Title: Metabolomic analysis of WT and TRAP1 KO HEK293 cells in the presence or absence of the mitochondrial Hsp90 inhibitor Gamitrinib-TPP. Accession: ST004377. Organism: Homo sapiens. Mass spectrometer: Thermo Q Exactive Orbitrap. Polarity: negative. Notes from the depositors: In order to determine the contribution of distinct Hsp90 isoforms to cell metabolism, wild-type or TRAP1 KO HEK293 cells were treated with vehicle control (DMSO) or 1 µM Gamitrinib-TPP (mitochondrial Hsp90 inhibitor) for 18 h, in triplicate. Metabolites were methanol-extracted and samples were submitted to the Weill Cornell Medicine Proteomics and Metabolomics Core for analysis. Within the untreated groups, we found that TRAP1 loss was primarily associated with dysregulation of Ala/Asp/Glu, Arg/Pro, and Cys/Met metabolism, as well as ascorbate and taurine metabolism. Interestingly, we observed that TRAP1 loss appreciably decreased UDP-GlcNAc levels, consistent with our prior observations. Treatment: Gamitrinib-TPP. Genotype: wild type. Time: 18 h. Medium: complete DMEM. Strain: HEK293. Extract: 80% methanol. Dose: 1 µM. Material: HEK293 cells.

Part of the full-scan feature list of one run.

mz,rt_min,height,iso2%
436.051,8.54,3.4e4,-
354.048,8.54,3.3e4,-
270.935,8.54,2.3e4,-
217.083,8.56,2.6e5,-
105.019,8.56,1.6e5,-
211.082,8.56,1.3e5,-
267.096,8.56,1.1e5,-
124.004,8.56,9.0e4,-
256.068,8.56,8.2e4,-
338.071,8.56,5.8e4,-
214.057,8.56,3.7e4,-
119.039,8.56,3.0e4,-
265.081,8.58,1.1e5,-
187.038,8.58,8.6e4,-
214.049,8.58,3.3e4,-
390.019,8.58,3.3e4,-
147.066,8.58,2.6e4,-
114.052,8.60,4.7e4,-
329.997,8.60,3.6e4,-
116.068,8.63,8.7e4,-
117.069,8.63,5.8e4,-
189.035,8.63,3.1e4,-
286.025,8.65,1.3e5,-
116.068,8.65,9.8e4,-
337.019,8.65,5.9e4,-
355.046,8.65,5.3e4,-
377.037,8.65,5.1e4,-
247.994,8.65,4.0e4,-
506.070,8.65,3.4e4,-
364.038,8.65,3.0e4,-
407.092,8.65,3.0e4,-
325.089,8.65,2.8e4,-
97.004,8.65,2.6e4,-
165.041,8.65,2.3e4,-
361.063,8.67,3.1e5,-
129.032,8.67,2.6e5,-
295.034,8.67,1.6e5,-
226.013,8.67,1.2e5,-
124.004,8.67,1.1e5,-
301.042,8.67,1.1e5,-
